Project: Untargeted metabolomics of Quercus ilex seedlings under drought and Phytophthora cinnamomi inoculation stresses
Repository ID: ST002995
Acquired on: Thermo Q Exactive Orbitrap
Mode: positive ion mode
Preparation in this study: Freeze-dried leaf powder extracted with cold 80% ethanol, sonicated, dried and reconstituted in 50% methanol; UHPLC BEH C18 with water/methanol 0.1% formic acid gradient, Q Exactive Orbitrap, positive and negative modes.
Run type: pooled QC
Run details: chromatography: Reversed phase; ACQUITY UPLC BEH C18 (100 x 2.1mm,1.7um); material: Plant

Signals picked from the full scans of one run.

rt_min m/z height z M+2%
0.06 163.976 2.6e7 - -
0.12 163.976 2.7e7 - -
0.24 163.976 2.7e7 - -
0.36 163.976 2.9e7 - -
0.38 105.003 1.7e7 - -
0.38 101.008 1.5e7 - -
0.38 125.039 1.8e7 - -
0.38 149.002 1.7e7 - -
0.38 111.023 1.5e7 - -
0.38 198.985 1.3e7 - -
0.39 84.960 4.0e7 - -
0.39 130.017 3.1e7 - -
0.40 105.003 7.5e8 1 15
0.40 86.993 3.4e8 1 16
0.40 102.970 1.3e8 1 1
0.40 134.035 1.2e8 1 4
0.40 151.045 7.1e7 1 2
0.40 148.976 2.8e7 - -
0.40 131.961 2.0e7 - -
0.40 179.040 1.7e7 1 -
0.40 165.061 1.7e7 1 15
0.40 140.961 1.4e7 - -
0.41 119.019 1.8e9 1 15
0.41 133.034 1.0e9 1 14
0.41 101.008 8.2e8 1 13
0.41 142.035 2.7e8 1 15
0.41 120.020 2.4e8 1 2
0.41 132.998 1.6e8 1 42
0.41 116.986 1.5e8 1 1
0.41 102.009 1.0e8 1 2
0.41 84.960 1.0e8 1 -
0.41 214.988 7.0e7 - -
0.41 120.981 5.0e7 1 -
0.41 87.993 4.5e7 1 -
0.41 129.020 4.5e7 1 4
0.41 114.987 4.5e7 1 -
0.41 120.022 3.7e7 - -
0.41 143.035 3.4e7 1 -
0.41 134.038 3.0e7 - -
0.41 91.024 2.7e7 - -
0.41 230.966 2.5e7 - -
0.41 138.030 2.0e7 1 -
0.41 215.989 1.9e7 1 12
0.41 216.986 1.8e7 1 -
0.41 151.035 1.6e7 1 -
0.41 156.014 1.6e7 1 43
0.41 114.040 1.3e7 1 14
0.41 128.019 3.5e8 1 15
0.41 86.993 3.5e8 1 16
0.41 232.999 2.6e8 1 27
0.41 110.009 2.1e8 1 13
0.41 147.014 2.1e8 1 19
0.41 218.983 1.9e8 1 25
0.41 137.029 1.5e8 1 16
0.41 123.014 7.6e7 1 17
0.41 247.015 7.1e7 1 27
0.41 200.973 7.0e7 1 26
0.41 165.024 5.9e7 1 15
0.41 151.009 4.4e7 1 17
0.41 216.950 4.0e7 1 13
0.41 125.986 3.4e7 1 -
0.41 130.965 3.0e7 - -
0.41 161.029 2.8e7 1 14
0.41 111.009 2.7e7 1 10
0.41 148.014 2.4e7 1 7
0.41 133.999 2.1e7 1 10
0.41 146.030 1.9e7 1 18
0.41 162.991 1.9e7 1 -
0.41 102.011 1.7e7 - -
0.41 241.999 1.7e7 1 27
0.41 182.962 1.3e7 - -
0.42 106.004 7.4e7 1 -
0.44 122.924 9.1e7 - -
0.44 274.873 3.1e7 - -
0.44 258.899 2.9e7 - -
0.44 213.075 2.6e7 1 6
0.44 242.925 1.8e7 - -
0.44 190.912 1.6e7 - -
0.44 124.922 1.4e7 - -
0.44 90.976 1.4e7 - -
0.44 320.866 1.3e7 - -
0.46 104.107 1.7e9 1 -
0.46 105.110 1.0e8 1 -
0.46 187.057 6.5e8 1 1
0.46 175.119 3.4e8 1 -
0.46 203.032 2.4e8 1 7
0.46 351.126 5.4e7 1 -
0.46 155.042 3.7e7 - -
0.46 189.134 2.5e7 1 -
0.46 171.016 2.1e7 - -
0.46 266.092 1.9e7 - -
0.47 203.052 8.3e8 1 1
0.47 219.026 4.8e8 1 8
0.47 133.061 1.7e8 1 2
0.47 367.121 9.1e7 1 3
0.47 111.044 9.1e7 1 -
0.47 383.115 7.2e7 1 3
0.47 349.110 5.4e7 1 -
0.47 233.063 5.2e7 1 -
0.47 85.028 4.6e7 1 -
0.47 365.084 4.5e7 1 7
0.47 90.055 3.5e7 1 -
0.47 249.037 2.8e7 1 7
0.47 134.045 2.7e7 1 -
0.47 156.077 1.7e7 1 -
0.47 263.073 1.7e7 - -
0.47 101.059 1.7e7 - -
0.47 106.050 1.7e7 - -
0.47 205.068 1.7e7 - -
0.47 279.047 1.4e7 - -
0.47 148.060 2.7e8 1 1
0.47 147.076 1.6e8 1 -
0.47 130.050 1.5e8 1 -
0.47 365.105 7.5e7 1 -
0.47 120.065 7.3e7 1 -
0.47 83.049 7.0e7 1 -
0.47 381.079 6.8e7 1 7
0.47 329.144 5.7e7 1 4
0.47 263.052 5.3e7 1 -
0.47 182.102 4.9e7 1 -
0.47 261.037 2.8e7 1 -
0.47 295.113 2.7e7 1 4
0.47 266.123 1.8e7 1 -
0.47 102.055 1.7e7 - -
0.47 143.081 1.6e7 - -
0.48 129.054 5.8e8 1 1
0.48 138.055 2.4e8 1 -
0.48 165.076 1.8e8 1 1
0.48 127.039 1.5e8 1 -
0.48 85.028 1.3e8 1 -
0.48 145.049 1.1e8 1 -
0.48 325.112 6.6e7 1 -
0.48 97.028 5.4e7 1 -
0.48 286.092 4.5e7 1 -
0.48 327.128 3.8e7 1 -
0.48 198.097 3.4e7 1 -
0.48 163.060 3.0e7 1 -
0.48 109.028 2.5e7 1 -
0.48 220.081 2.5e7 1 -
0.48 180.086 2.5e7 1 -
0.48 99.044 2.3e7 1 -
0.48 310.113 2.0e7 1 -
0.48 309.129 2.0e7 1 -
0.48 282.118 1.9e7 1 -
0.48 204.086 1.8e7 1 -
0.48 134.081 1.8e7 - -
0.48 166.053 1.7e7 - -
0.48 222.097 1.5e7 1 -
0.48 171.076 4.5e7 1 -
0.48 251.076 2.8e7 1 -
0.48 291.068 2.3e7 - -
0.48 176.091 1.5e7 - -
0.48 146.081 1.5e7 1 -
0.48 126.066 1.4e7 - -
0.49 116.070 1.6e9 1 -
0.49 246.060 6.3e7 1 -
0.49 231.026 2.4e7 - -
0.49 228.050 1.4e7 - -
0.49 111.044 1.5e8 1 1
0.49 117.074 8.7e7 1 9
0.49 140.082 6.8e7 1 3
0.49 160.097 3.4e7 1 -
0.49 212.103 2.3e7 1 -
0.49 70.065 1.9e7 1 -
0.49 144.102 1.3e7 - -
0.50 193.071 6.1e8 1 1
0.50 136.062 2.1e8 1 -
0.50 170.081 2.0e8 1 -
0.50 157.049 1.3e8 1 1
0.50 139.039 1.2e8 1 -
0.50 147.065 9.8e7 1 1
0.50 229.154 5.1e7 1 -
0.50 101.060 4.5e7 1 -
0.50 175.060 4.2e7 1 -
0.50 146.092 4.0e7 1 23
0.50 130.097 3.2e7 1 3
0.50 291.047 3.1e7 1 -
0.50 95.049 3.0e7 1 -
0.50 332.133 2.2e7 1 -
0.50 102.128 2.0e7 - -
0.50 137.081 1.7e7 1 -
0.50 121.028 1.7e7 1 -
0.50 241.154 1.7e7 1 -
0.50 152.070 1.5e7 - -
0.50 131.070 1.4e7 1 -
0.50 278.123 1.3e7 1 -
0.50 130.086 3.8e7 1 -
0.51 280.139 1.3e7 1 -
0.52 98.984 7.5e7 - -
0.52 127.015 3.8e7 1 -
0.52 319.078 2.7e7 1 2
0.52 118.086 1.0e8 1 -
0.53 174.076 4.1e7 1 -
0.54 215.052 7.9e7 1 1
0.54 121.065 4.4e7 1 -
0.54 210.097 4.4e7 1 -
0.54 138.091 1.8e7 1 -
0.60 130.050 5.6e7 - -
0.64 98.984 3.1e7 - -
0.69 215.016 1.4e7 1 2
0.71 170.081 5.8e7 1 1
0.75 130.050 7.2e7 1 1
0.78 98.984 2.9e7 - -
0.80 217.068 2.1e7 1 1
0.83 182.081 9.3e7 1 1
0.83 98.984 3.0e7 - -
0.86 121.065 3.1e7 1 -
0.91 129.054 1.8e7 - -
0.97 129.054 1.7e7 - -
1.03 132.102 7.1e7 1 -
1.10 98.984 3.2e7 - -
1.13 98.984 3.2e7 - -
1.16 345.081 1.5e7 1 2
1.26 98.984 3.1e7 - -
1.29 98.984 3.4e7 - -
1.56 98.984 3.2e7 - -
1.60 98.984 3.1e7 - -
1.66 98.984 3.3e7 - -
1.75 98.984 3.1e7 - -
1.76 166.086 2.0e7 - -
1.78 120.081 1.7e7 - -
1.79 98.984 3.1e7 - -
1.81 98.984 3.0e7 - -
1.86 166.086 6.6e7 1 -
1.86 307.081 4.7e7 1 2
1.86 120.081 2.2e7 1 -
2.03 98.984 3.3e7 - -
2.12 98.984 3.2e7 - -
2.15 98.984 3.1e7 - -
2.19 142.086 1.5e7 1 -
2.30 98.984 3.1e7 - -
2.34 163.976 2.0e7 - -
2.36 98.984 2.9e7 - -
2.42 98.984 3.1e7 - -
2.49 98.984 3.0e7 - -
2.49 158.081 3.0e7 1 1
2.63 163.976 2.0e7 1 -
2.76 163.976 1.9e7 - -
2.83 98.984 2.6e7 - -
3.00 98.984 2.2e7 - -
3.07 289.071 2.4e7 1 2
3.13 188.070 1.1e8 1 -
3.13 205.097 2.0e8 1 -
3.20 98.984 1.9e7 - -
3.24 579.149 1.8e8 1 7
3.26 98.984 1.9e7 - -
3.33 867.212 1.6e7 1 16
3.37 98.984 2.0e7 - -
3.43 114.091 5.4e7 1 -
3.44 139.039 1.4e7 - -
3.45 139.039 6.1e7 - -
3.47 123.044 1.8e7 - -
3.49 313.068 2.5e7 1 2
3.49 311.052 2.4e7 1 1
3.49 291.086 1.9e9 1 2
3.49 139.039 9.1e7 1 1
3.49 123.044 2.2e7 1 -
3.51 334.128 5.3e7 1 2
3.51 289.070 4.3e7 1 31
3.51 306.097 2.0e7 1 2
3.52 206.045 1.5e7 1 -
3.52 147.044 1.8e7 1 -
3.55 98.984 1.9e7 - -
3.65 98.984 2.0e7 - -
3.72 130.159 2.7e7 1 -
3.77 190.050 8.9e7 1 -
3.78 209.153 1.3e7 1 -
3.79 579.149 2.3e7 1 7
3.89 209.153 2.1e7 1 -
3.95 98.984 1.8e7 - -
3.96 265.143 2.0e7 1 1
3.97 199.058 2.7e7 1 1
4.01 153.127 1.5e7 1 -
4.02 360.144 1.8e7 1 3
4.03 386.160 2.5e7 - -
4.03 479.173 1.7e7 1 4
4.10 98.984 1.9e7 - -
4.11 386.160 6.0e7 1 4
4.12 360.144 1.5e7 - -
4.14 302.123 1.6e7 1 2
4.14 403.157 3.2e7 1 3
4.17 317.121 3.9e7 1 2
4.19 349.126 6.4e7 1 2
4.19 344.170 6.1e7 1 2
4.19 372.201 1.8e7 1 3
4.20 579.150 5.2e7 1 8
4.22 403.102 1.4e7 1 3
4.23 509.184 4.3e7 1 5
4.23 116.986 1.3e7 - -
4.25 209.153 1.5e7 1 -
4.27 291.086 3.5e7 1 2
4.28 317.120 1.3e7 1 -
4.31 375.126 4.7e7 1 3
4.35 479.173 7.4e7 1 4
4.37 116.986 1.4e7 - -
4.38 209.153 3.5e7 1 1
4.38 429.209 1.4e7 1 4
4.40 441.173 1.9e7 1 4
4.42 227.091 2.1e7 1 -
4.42 257.099 1.6e7 1 -
4.42 116.986 1.5e7 - -
4.46 116.986 1.5e7 - -
4.47 379.136 1.7e7 1 3
4.49 346.149 2.1e7 1 2
4.50 351.105 3.3e7 1 2
4.51 116.986 1.6e7 - -
4.53 375.126 1.9e7 1 3
4.56 493.189 4.2e7 1 4
4.57 116.986 1.6e7 - -
4.60 227.125 1.9e7 1 -
4.63 279.120 8.2e7 1 1
4.63 257.138 3.4e7 1 1
4.64 209.115 2.0e7 1 -
4.65 116.986 1.6e7 - -
4.67 207.138 1.0e8 1 1
4.68 387.201 4.2e7 1 3
4.68 183.065 1.7e7 1 -
4.68 116.986 1.6e7 - -
4.69 225.109 2.6e7 1 -
4.69 185.117 2.1e7 1 -
4.71 209.153 1.1e8 1 1
4.71 267.156 1.4e7 1 -
4.72 189.127 1.7e8 1 1
4.72 409.183 6.0e7 1 3
4.72 471.183 4.9e7 1 4
4.72 225.148 4.0e7 1 1
4.72 463.178 1.8e7 1 5
4.79 197.081 1.6e7 1 -
4.79 395.094 1.4e7 1 3
4.79 493.189 1.1e8 1 4
4.81 209.115 3.8e7 1 -
4.83 116.986 1.8e7 - -
4.85 409.183 3.2e7 1 2
4.85 137.096 3.0e7 1 -
4.85 185.081 2.6e7 1 -
4.85 207.138 2.2e7 1 -
4.85 387.201 2.1e7 1 3
4.85 225.148 1.7e7 1 -
4.88 116.986 1.8e7 - -
4.90 229.086 3.6e7 1 1
4.91 116.986 1.8e7 - -
4.92 223.094 1.5e7 1 -
4.94 116.986 1.9e7 - -
4.94 213.112 4.1e7 1 -
4.94 235.094 2.9e7 1 1
4.97 215.175 3.4e7 1 -
4.97 237.157 2.8e7 1 1
4.97 209.115 5.8e7 1 1
4.98 151.112 1.9e7 1 -
4.98 169.122 1.5e7 1 -
4.99 197.117 1.6e7 1 -
5.00 419.152 1.9e7 1 3
5.00 149.012 1.6e7 - -
5.04 172.133 1.8e7 1 -
5.04 116.986 2.0e7 - -
5.06 249.112 1.5e7 1 -
5.07 309.130 3.8e7 1 2
5.07 191.143 1.5e7 1 -
5.07 113.059 1.8e7 1 -
5.08 207.138 1.1e9 1 1
5.08 247.130 4.2e8 1 1
5.08 149.096 7.1e7 1 -
5.08 135.117 6.1e7 1 -
5.08 163.111 5.7e7 1 1
5.08 161.132 5.7e7 1 1
5.08 189.127 5.0e7 1 -
5.08 449.289 4.7e7 1 4
5.08 119.085 2.8e7 1 -
5.08 187.073 2.6e7 1 -
5.08 123.080 2.4e7 1 -
5.08 95.085 2.3e7 1 -
5.08 179.143 2.0e7 1 -
5.08 165.127 1.6e7 1 -
5.08 225.148 3.5e7 1 1
5.09 107.049 2.3e7 1 -
5.11 213.073 1.9e8 1 1
5.12 145.086 4.3e7 1 -
5.12 191.091 1.3e7 1 -
5.12 463.178 8.3e7 1 4
5.12 219.101 1.4e7 1 -
5.14 249.112 1.6e7 1 -
5.15 116.986 2.0e7 - -
5.15 409.110 1.8e7 1 4
5.15 409.183 1.3e7 1 3
5.17 116.986 2.0e7 - -
5.20 197.117 2.8e7 1 -
5.23 463.178 1.5e7 1 4
5.24 617.113 2.0e7 1 8
5.25 267.122 1.6e7 1 -
5.25 249.112 1.0e8 1 1
5.25 584.269 1.5e7 1 7
5.26 589.225 2.0e7 1 7
5.30 197.117 2.2e8 1 -
5.30 242.175 2.7e7 1 1
5.30 116.986 2.3e7 - -
5.30 98.984 1.5e7 - -
5.30 219.099 8.6e7 1 1
5.33 137.059 4.4e7 1 -
5.33 217.083 3.6e7 1 -
5.34 435.055 2.3e7 1 4
